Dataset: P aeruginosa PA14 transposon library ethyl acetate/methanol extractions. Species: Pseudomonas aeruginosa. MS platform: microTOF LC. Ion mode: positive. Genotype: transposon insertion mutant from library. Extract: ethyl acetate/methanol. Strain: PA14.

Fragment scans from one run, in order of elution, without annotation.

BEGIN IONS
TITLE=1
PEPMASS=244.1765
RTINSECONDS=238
145.056 2
158.060 2
159.069 100
160.075 14
172.077 23
173.083 12
184.074 3
END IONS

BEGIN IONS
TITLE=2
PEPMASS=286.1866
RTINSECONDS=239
119.018 14
130.061 15
158.060 22
159.071 100
160.079 26
162.056 46
172.078 54
173.086 18
174.052 22
175.063 80
176.079 16
183.071 78
184.076 56
186.059 39
187.060 26
188.069 17
198.093 58
224.105 14
226.123 18
268.169 17
268.302 16
284.201 17
END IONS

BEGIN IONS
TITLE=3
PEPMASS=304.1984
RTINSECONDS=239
146.063 5
147.069 4
158.061 9
159.072 8
160.073 13
162.053 7
172.073 5
174.055 11
175.062 7
176.071 5
177.075 9
184.079 5
188.071 9
189.078 4
198.091 12
202.081 5
227.114 5
230.205 4
240.145 8
286.182 100
287.184 16
302.176 6
END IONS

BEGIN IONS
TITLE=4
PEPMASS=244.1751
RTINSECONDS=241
81.070 8
120.042 6
130.066 12
131.066 7
146.060 14
159.071 100
160.071 14
161.084 9
166.073 5
172.076 39
173.086 7
184.072 5
186.061 9
187.059 5
200.069 7
201.112 12
202.099 7
203.097 7
242.154 17
END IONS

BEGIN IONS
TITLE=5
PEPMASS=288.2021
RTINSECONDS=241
132.049 7
159.068 17
160.073 7
163.064 4
172.076 10
174.058 9
175.063 27
176.069 7
183.068 6
184.080 17
185.085 7
186.084 11
188.069 10
192.069 4
198.095 5
200.069 4
202.083 10
212.112 5
240.135 6
268.176 5
286.181 40
288.198 100
END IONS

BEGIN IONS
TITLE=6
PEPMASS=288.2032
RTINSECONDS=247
146.061 9
158.064 9
159.069 58
160.074 8
162.055 32
171.071 10
172.079 24
173.092 9
174.058 13
175.065 69
184.082 27
185.085 10
186.061 33
187.095 8
188.076 19
196.073 11
198.092 22
200.099 8
202.084 9
241.143 9
270.191 7
286.183 100
END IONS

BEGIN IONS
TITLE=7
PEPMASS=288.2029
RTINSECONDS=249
130.068 11
156.084 13
158.063 29
159.071 100
160.075 14
162.054 14
172.081 42
173.084 17
174.055 25
175.065 58
176.067 26
184.074 58
185.081 22
186.085 47
188.070 23
189.079 24
198.095 48
202.083 18
212.106 14
270.188 18
271.201 10
286.180 99
END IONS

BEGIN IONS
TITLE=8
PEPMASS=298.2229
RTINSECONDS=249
146.058 9
159.068 99
171.955 7
172.078 87
173.102 8
175.070 9
183.070 11
184.066 5
185.085 20
186.092 8
190.086 8
211.075 13
218.030 8
296.210 9
298.219 100
END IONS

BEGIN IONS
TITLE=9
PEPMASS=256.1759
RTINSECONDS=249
142.065 5
146.059 19
147.067 17
158.065 4
159.072 26
172.078 10
173.097 5
174.055 9
175.064 30
176.067 7
184.076 4
186.056 100
187.093 5
188.071 24
198.095 9
199.097 7
200.074 6
201.085 9
202.078 14
212.154 6
END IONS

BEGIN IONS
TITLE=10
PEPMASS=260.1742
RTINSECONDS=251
130.067 2
146.062 15
147.070 24
162.056 3
174.056 2
175.065 100
176.069 17
186.058 2
188.073 26
189.077 5
END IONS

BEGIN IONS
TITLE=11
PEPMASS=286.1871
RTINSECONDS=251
146.057 23
147.069 15
158.063 33
159.068 100
160.071 17
162.056 45
172.080 25
174.064 15
175.065 59
176.074 17
183.072 10
184.078 31
185.077 19
186.055 40
187.058 20
188.070 34
198.092 46
199.096 20
200.081 11
201.080 9
270.190 16
284.200 30
END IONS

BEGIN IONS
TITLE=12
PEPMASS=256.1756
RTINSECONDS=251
97.071 7
104.050 9
146.068 9
147.068 33
159.070 28
168.077 8
169.051 9
172.068 7
175.064 100
176.092 7
184.073 16
185.083 29
186.056 84
187.058 9
188.070 43
189.081 17
190.078 6
198.095 6
199.099 7
200.080 6
202.080 8
256.172 27
END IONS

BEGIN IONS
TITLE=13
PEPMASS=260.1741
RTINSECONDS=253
130.066 3
146.062 14
147.070 26
175.065 100
176.069 16
188.072 27
189.078 6
202.089 3
END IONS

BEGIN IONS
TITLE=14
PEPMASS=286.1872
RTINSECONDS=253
146.062 34
158.058 51
159.069 100
160.085 11
162.057 22
172.074 68
173.082 11
175.063 66
176.072 12
183.065 34
184.078 69
185.089 15
186.062 41
188.071 44
198.093 76
199.095 33
200.078 14
202.078 11
212.110 13
226.130 16
240.141 10
284.198 17
END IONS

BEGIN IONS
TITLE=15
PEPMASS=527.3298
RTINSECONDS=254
186.092 6
187.093 5
188.053 7
211.131 6
246.998 6
258.170 9
260.167 15
270.186 100
272.205 17
357.190 14
381.265 19
395.053 5
509.308 5
527.328 7
END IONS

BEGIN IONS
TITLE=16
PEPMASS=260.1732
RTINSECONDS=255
133.054 2
146.061 15
147.069 21
159.069 6
162.054 2
172.075 2
174.056 3
175.065 100
176.069 17
186.057 6
188.072 31
189.080 5
258.181 8
END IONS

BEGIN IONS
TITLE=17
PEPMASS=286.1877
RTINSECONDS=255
130.065 17
146.063 33
156.082 15
158.060 43
159.069 83
160.075 31
162.055 28
172.075 30
175.064 90
176.072 23
183.067 52
184.076 77
185.083 22
186.065 64
188.074 25
198.094 100
199.094 34
200.082 14
212.109 21
213.118 17
226.126 18
240.136 20
END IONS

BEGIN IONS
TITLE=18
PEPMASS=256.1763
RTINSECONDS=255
67.065 6
146.061 8
147.068 7
158.061 8
159.069 100
160.074 6
167.076 7
168.091 5
172.075 31
173.081 4
174.057 9
175.064 48
176.070 4
184.075 34
185.083 38
186.056 40
189.095 6
199.101 7
200.067 12
201.081 8
202.080 7
210.095 6
END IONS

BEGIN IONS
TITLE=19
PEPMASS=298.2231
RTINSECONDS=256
159.070 54
159.204 12
160.076 5
161.084 5
170.088 8
172.078 25
173.085 7
174.059 9
175.070 4
178.996 4
183.065 14
185.076 7
186.092 8
196.073 6
197.047 5
198.086 9
200.110 8
210.095 6
224.114 9
227.043 5
296.192 11
298.219 100
END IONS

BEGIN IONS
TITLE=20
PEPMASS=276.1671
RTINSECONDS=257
130.065 2
146.061 13
147.070 13
159.070 11
160.075 6
162.058 3
172.075 7
174.058 6
175.065 95
176.067 17
178.052 9
186.086 5
187.093 4
188.073 23
189.076 5
191.054 4
202.085 15
203.091 4
230.117 3
258.146 4
273.205 10
274.184 100
END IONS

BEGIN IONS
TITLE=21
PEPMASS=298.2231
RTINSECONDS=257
97.065 19
158.073 22
159.074 42
160.074 37
162.064 20
172.074 100
173.080 74
174.049 19
176.075 21
184.085 15
185.076 25
186.082 24
188.071 21
196.078 21
198.090 23
199.104 28
210.095 25
224.105 26
258.155 22
281.159 18
296.199 51
END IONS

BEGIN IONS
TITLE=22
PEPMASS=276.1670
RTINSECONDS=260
146.059 9
147.068 11
158.067 3
159.068 22
160.075 4
162.060 4
172.078 5
174.062 4
175.064 65
176.067 7
177.068 2
186.089 2
188.072 22
189.079 8
200.107 4
202.087 12
273.209 14
274.183 100
276.168 13
END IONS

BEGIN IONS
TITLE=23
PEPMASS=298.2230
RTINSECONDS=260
117.024 5
151.147 6
157.057 4
158.061 3
159.068 79
160.079 5
172.075 55
172.935 5
183.061 4
186.092 9
196.078 6
198.104 5
216.106 4
224.119 4
296.189 8
298.219 100
END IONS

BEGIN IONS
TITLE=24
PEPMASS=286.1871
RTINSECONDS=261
146.061 7
158.060 18
159.068 100
160.077 15
162.054 24
170.064 6
172.076 24
174.056 14
175.063 57
176.068 9
183.070 22
184.076 35
185.083 19
186.073 10
188.072 27
196.076 6
198.092 63
199.097 15
212.107 11
226.125 8
270.190 6
284.200 15
END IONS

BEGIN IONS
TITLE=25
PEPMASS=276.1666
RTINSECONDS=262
119.073 2
146.064 15
147.072 5
148.070 3
159.071 28
160.072 4
162.056 5
172.076 5
173.082 7
174.081 5
175.063 92
176.064 13
186.093 9
188.074 19
189.081 4
202.084 4
237.033 3
244.121 2
273.204 33
274.183 100
END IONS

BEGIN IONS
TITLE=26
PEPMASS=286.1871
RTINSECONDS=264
144.046 11
146.063 14
156.082 13
158.061 32
159.069 100
160.075 16
162.054 42
172.078 35
173.085 12
174.057 15
175.063 54
176.071 11
183.072 26
184.077 38
185.081 21
186.074 9
188.073 25
198.092 47
202.091 12
212.105 21
240.140 11
284.198 24
END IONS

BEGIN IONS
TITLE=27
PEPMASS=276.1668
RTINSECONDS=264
129.052 3
145.063 3
146.062 4
147.068 7
159.070 14
160.068 13
161.078 7
162.072 3
173.081 6
175.064 75
176.068 13
178.051 4
184.071 3
187.067 3
188.073 22
189.078 3
190.090 3
202.088 8
212.086 4
256.197 2
273.204 30
274.186 100
END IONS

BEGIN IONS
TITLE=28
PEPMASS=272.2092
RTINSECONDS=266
130.067 4
158.061 2
159.070 100
160.073 12
168.082 9
172.077 35
173.083 11
175.065 5
184.077 61
185.083 26
186.090 13
188.073 2
198.092 9
199.097 2
270.188 85
END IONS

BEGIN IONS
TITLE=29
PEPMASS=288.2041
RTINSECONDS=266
130.066 5
146.060 7
147.070 8
158.062 14
159.069 100
160.073 8
162.056 27
172.077 28
175.064 27
176.066 10
183.068 10
184.077 25
185.084 11
186.083 18
188.071 10
198.092 27
199.095 9
202.091 8
214.120 5
268.168 5
270.187 6
286.182 63
END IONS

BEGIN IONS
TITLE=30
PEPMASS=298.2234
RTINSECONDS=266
144.047 4
159.068 27
160.074 7
162.064 8
172.074 37
173.081 7
183.070 8
184.084 5
186.089 8
188.082 4
196.055 5
198.102 4
210.086 5
211.125 4
216.096 4
224.105 3
228.130 4
240.134 5
256.177 3
268.178 4
296.194 11
298.220 100
END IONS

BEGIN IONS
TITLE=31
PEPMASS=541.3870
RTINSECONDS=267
159.068 2
172.072 4
184.080 2
270.188 100
271.189 10
272.205 69
273.207 15
286.194 3
287.306 2
288.192 2
326.235 4
350.142 3
401.220 2
406.395 5
524.260 3
END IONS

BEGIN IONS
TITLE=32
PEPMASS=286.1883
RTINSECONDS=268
130.068 7
146.060 12
158.062 25
159.069 100
160.072 13
162.056 40
172.077 32
173.082 8
174.056 10
175.063 45
176.070 8
183.068 26
184.077 52
185.082 15
186.084 24
188.073 17
198.092 57
199.095 21
212.109 10
226.122 10
240.140 8
284.204 10
END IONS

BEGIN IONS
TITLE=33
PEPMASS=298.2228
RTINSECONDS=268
128.070 4
130.061 3
145.058 3
158.060 3
159.069 41
160.072 9
162.049 4
172.077 39
173.081 14
174.058 3
183.068 5
184.080 10
185.076 5
190.086 3
198.099 5
199.087 3
210.099 6
212.114 5
230.108 3
282.186 3
296.199 11
298.219 100
END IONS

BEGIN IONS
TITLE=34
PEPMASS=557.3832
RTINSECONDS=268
132.045 6
158.065 4
159.064 5
186.092 6
214.124 4
217.128 5
261.756 6
270.187 100
271.204 9
272.201 61
273.198 12
274.187 10
285.063 4
286.179 74
287.189 15
287.981 3
288.200 37
375.908 6
399.066 5
410.310 4
519.237 5
END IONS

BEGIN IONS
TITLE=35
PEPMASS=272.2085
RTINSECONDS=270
146.062 1
158.063 1
159.070 46
160.074 5
168.082 4
172.078 18
173.083 3
175.066 6
184.078 37
185.084 17
186.090 8
198.093 3
270.188 48
272.205 100
END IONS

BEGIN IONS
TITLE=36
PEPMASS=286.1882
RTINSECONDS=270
130.069 9
144.045 9
146.062 11
158.063 22
159.070 100
160.076 22
162.056 38
172.077 36
175.066 43
176.071 11
183.069 25
184.077 53
185.085 14
186.079 10
188.073 24
198.094 58
199.099 13
200.101 7
212.108 9
226.124 11
240.139 8
284.201 11
END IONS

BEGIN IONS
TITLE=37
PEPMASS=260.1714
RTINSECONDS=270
116.054 4
131.074 4
133.059 4
146.064 7
146.969 2
147.070 26
148.068 3
170.097 4
172.078 4
173.069 3
175.065 100
176.070 29
185.103 4
186.062 16
187.071 3
188.067 18
189.071 3
190.084 6
201.083 3
202.081 7
258.150 8
END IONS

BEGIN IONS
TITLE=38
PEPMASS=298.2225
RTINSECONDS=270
146.056 5
157.081 2
158.057 8
159.069 48
160.073 3
172.077 33
173.081 9
175.059 4
176.067 3
183.070 3
184.077 9
185.086 4
186.094 5
188.077 3
198.091 6
199.102 4
200.102 4
203.106 2
211.095 3
213.109 3
296.204 9
298.219 100
END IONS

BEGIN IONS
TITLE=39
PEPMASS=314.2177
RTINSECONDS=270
158.063 18
159.067 21
160.082 12
162.060 7
171.071 9
172.081 23
175.063 25
176.070 18
183.062 11
184.080 33
185.078 10
186.089 11
188.073 13
189.073 10
196.078 8
199.102 6
202.081 8
214.115 6
216.106 6
296.206 7
312.197 12
314.214 100
END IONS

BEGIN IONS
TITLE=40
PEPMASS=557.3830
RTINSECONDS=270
171.071 9
172.081 15
183.079 8
184.072 8
185.085 7
198.087 7
211.132 8
226.123 7
248.906 8
268.169 11
270.191 96
271.196 12
272.201 100
273.211 13
274.199 10
286.182 81
287.181 7
288.197 53
289.194 8
351.146 8
374.218 10
497.796 8
END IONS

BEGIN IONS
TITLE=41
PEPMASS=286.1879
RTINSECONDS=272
130.066 8
146.061 18
147.070 19
158.062 14
159.071 100
160.077 15
162.057 22
172.078 38
173.084 8
174.057 7
175.066 64
176.071 8
183.068 20
184.076 46
185.082 8
186.077 7
188.074 22
198.094 46
199.096 12
212.111 9
240.143 7
284.203 33
END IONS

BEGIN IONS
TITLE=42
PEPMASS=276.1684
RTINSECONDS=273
120.043 2
133.051 3
146.061 8
147.068 6
149.016 2
159.069 12
160.072 21
161.076 12
172.079 6
173.080 25
174.086 5
175.066 43
176.074 11
177.073 3
186.087 3
188.069 15
189.083 4
202.086 5
228.179 2
273.206 91
274.195 100
276.170 8
END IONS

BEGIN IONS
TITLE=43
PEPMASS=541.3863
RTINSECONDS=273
270.188 100
271.192 25
272.204 76
273.206 8
END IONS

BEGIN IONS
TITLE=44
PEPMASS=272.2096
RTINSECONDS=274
130.066 2
159.070 100
160.074 15
168.083 9
172.078 45
173.083 11
184.078 56
185.084 33
186.091 12
187.096 2
198.092 3
270.188 71
END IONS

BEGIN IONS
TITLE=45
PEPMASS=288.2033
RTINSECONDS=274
144.045 6
146.061 9
147.067 5
158.062 13
159.069 100
160.076 13
162.056 25
172.076 40
174.056 7
175.065 71
176.070 13
184.075 5
186.088 34
187.065 4
188.071 19
189.076 5
198.094 4
202.087 4
214.120 4
228.143 6
270.188 5
286.185 38
END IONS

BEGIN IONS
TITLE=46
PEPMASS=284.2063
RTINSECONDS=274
146.061 18
147.068 20
159.069 100
160.075 24
162.048 15
172.078 37
174.060 51
175.063 90
183.073 16
184.073 36
185.083 19
186.056 98
187.062 15
188.074 17
189.081 10
198.090 46
199.111 10
200.104 13
212.111 16
227.102 11
228.140 11
230.195 10
END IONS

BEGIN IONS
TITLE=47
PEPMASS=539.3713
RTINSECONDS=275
103.038 5
159.068 5
174.085 5
270.186 82
271.099 4
271.191 25
272.200 100
273.223 3
312.207 4
322.151 5
460.086 4
END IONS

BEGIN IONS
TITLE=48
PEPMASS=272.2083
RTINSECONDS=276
130.067 3
158.062 3
159.071 100
160.073 12
168.084 4
172.077 47
173.084 12
184.077 27
185.084 20
186.086 13
198.092 4
200.109 3
270.186 41
END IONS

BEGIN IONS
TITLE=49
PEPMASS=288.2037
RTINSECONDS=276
130.066 3
144.048 4
146.062 5
147.068 8
158.062 9
159.069 100
160.073 10
162.056 30
172.078 21
173.083 5
174.063 3
175.064 49
176.069 7
186.088 28
187.090 3
188.072 13
189.079 3
200.108 4
214.125 4
228.137 3
270.185 6
286.183 23
END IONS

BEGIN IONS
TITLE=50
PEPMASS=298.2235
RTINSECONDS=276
130.064 3
158.058 5
159.070 100
160.075 19
162.057 4
172.076 88
173.082 16
176.067 6
183.068 10
184.078 6
185.082 3
186.095 7
196.078 3
197.080 4
198.092 12
199.102 6
200.100 7
210.095 8
212.115 8
225.042 3
226.124 4
296.204 25
END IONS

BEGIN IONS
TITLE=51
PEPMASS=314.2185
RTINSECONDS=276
158.058 25
159.070 100
162.059 13
172.078 44
174.054 11
175.063 45
176.069 22
184.076 69
185.078 13
186.086 21
188.069 33
196.075 23
198.086 16
200.106 20
212.103 18
223.073 12
225.050 37
230.121 11
272.204 13
296.201 21
299.065 13
312.201 20
END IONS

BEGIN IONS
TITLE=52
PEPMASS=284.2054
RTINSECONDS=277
105.034 5
146.064 26
147.071 5
159.071 40
160.080 7
168.083 5
172.077 17
174.055 14
175.065 83
184.078 19
185.091 8
186.060 100
187.059 8
188.072 40
189.069 5
198.094 12
200.078 14
201.084 4
201.872 5
202.082 18
214.125 5
216.115 6
END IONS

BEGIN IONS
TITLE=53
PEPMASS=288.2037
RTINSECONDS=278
130.066 2
144.049 5
146.062 9
147.070 15
158.061 10
159.070 100
160.072 10
162.057 20
172.077 21
173.083 5
174.060 4
175.065 83
176.068 12
186.087 37
187.094 5
188.073 23
189.075 3
200.105 6
202.089 3
214.124 5
270.187 7
286.185 29
END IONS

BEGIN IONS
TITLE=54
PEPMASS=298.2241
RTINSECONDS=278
146.059 1
158.061 2
159.070 39
160.074 10
172.078 38
173.084 10
174.084 1
177.043 1
183.069 2
184.077 3
186.092 3
198.097 1
199.105 1
200.106 2
210.090 2
211.106 1
212.111 1
228.138 1
254.162 1
281.052 1
296.204 11
298.220 100
END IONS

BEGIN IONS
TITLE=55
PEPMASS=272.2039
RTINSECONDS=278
130.069 3
147.065 2
157.081 2
158.060 2
159.069 33
160.071 6
162.057 2
168.092 4
172.078 13
173.086 4
175.064 10
183.891 2
184.076 21
185.083 9
186.063 12
187.056 2
188.070 7
199.093 3
202.090 5
214.091 2
270.187 37
272.202 100
END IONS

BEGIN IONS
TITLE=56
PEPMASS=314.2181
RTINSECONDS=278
146.060 10
158.062 8
159.069 35
160.075 11
162.060 9
172.078 24
173.080 5
174.058 12
175.063 20
176.076 6
184.077 20
185.087 11
186.086 9
188.077 11
196.077 5
198.091 12
202.086 6
207.035 5
211.097 6
216.111 7
225.042 13
314.214 100
END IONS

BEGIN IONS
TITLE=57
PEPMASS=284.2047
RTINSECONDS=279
146.061 31
147.071 10
159.070 25
162.057 7
172.077 15
174.059 12
175.064 97
176.073 7
183.073 3
184.077 23
185.083 5
186.055 100
188.074 39
189.078 13
198.093 9
199.098 6
200.078 14
201.081 8
202.087 10
214.092 6
224.908 4
284.205 54
END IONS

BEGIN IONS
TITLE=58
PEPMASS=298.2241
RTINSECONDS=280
145.055 3
146.063 2
159.070 94
160.075 21
168.084 2
172.078 100
173.082 18
175.064 3
183.071 4
184.076 12
185.088 6
186.092 7
196.076 4
198.093 6
199.097 3
210.093 7
211.102 3
212.105 6
214.118 3
216.097 2
256.167 2
296.203 17
END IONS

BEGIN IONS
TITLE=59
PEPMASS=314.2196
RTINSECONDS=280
146.061 11
147.066 9
158.061 21
159.069 100
160.075 32
162.058 24
172.080 52
173.081 17
174.054 11
175.062 23
183.066 16
184.077 31
185.083 11
186.094 14
188.073 28
196.077 11
198.094 26
210.094 14
224.110 9
230.117 9
244.142 9
296.201 14
END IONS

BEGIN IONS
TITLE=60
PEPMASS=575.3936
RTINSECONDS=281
136.082 8
159.076 7
175.054 8
186.057 6
284.204 7
286.181 21
287.190 7
288.198 100
289.198 15
290.198 7
291.002 6
315.217 3
360.258 8
387.163 6
410.208 9
422.209 9
427.253 6
489.187 6
END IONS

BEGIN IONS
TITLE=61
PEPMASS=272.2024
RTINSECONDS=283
146.058 5
147.069 5
159.067 54
160.069 7
161.068 7
169.092 5
172.073 51
175.066 28
184.076 59
185.082 31
186.085 21
187.090 6
188.076 10
198.095 10
200.071 7
202.104 8
203.087 6
215.141 6
224.105 6
269.966 7
270.188 63
272.204 100
END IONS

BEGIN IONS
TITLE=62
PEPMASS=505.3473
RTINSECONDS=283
94.068 11
109.098 8
111.082 5
130.141 6
135.117 65
136.127 6
153.129 100
154.133 23
171.146 12
172.131 6
203.060 6
220.134 9
END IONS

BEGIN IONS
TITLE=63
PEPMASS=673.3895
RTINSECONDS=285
85.031 19
169.043 30
211.131 18
221.129 12
247.058 12
260.161 11
275.112 11
279.165 9
288.160 9
301.091 11
304.196 9
315.107 94
317.114 12
333.118 17
357.203 22
381.266 100
382.264 28
383.272 10
391.173 11
503.250 41
527.323 41
641.280 13
END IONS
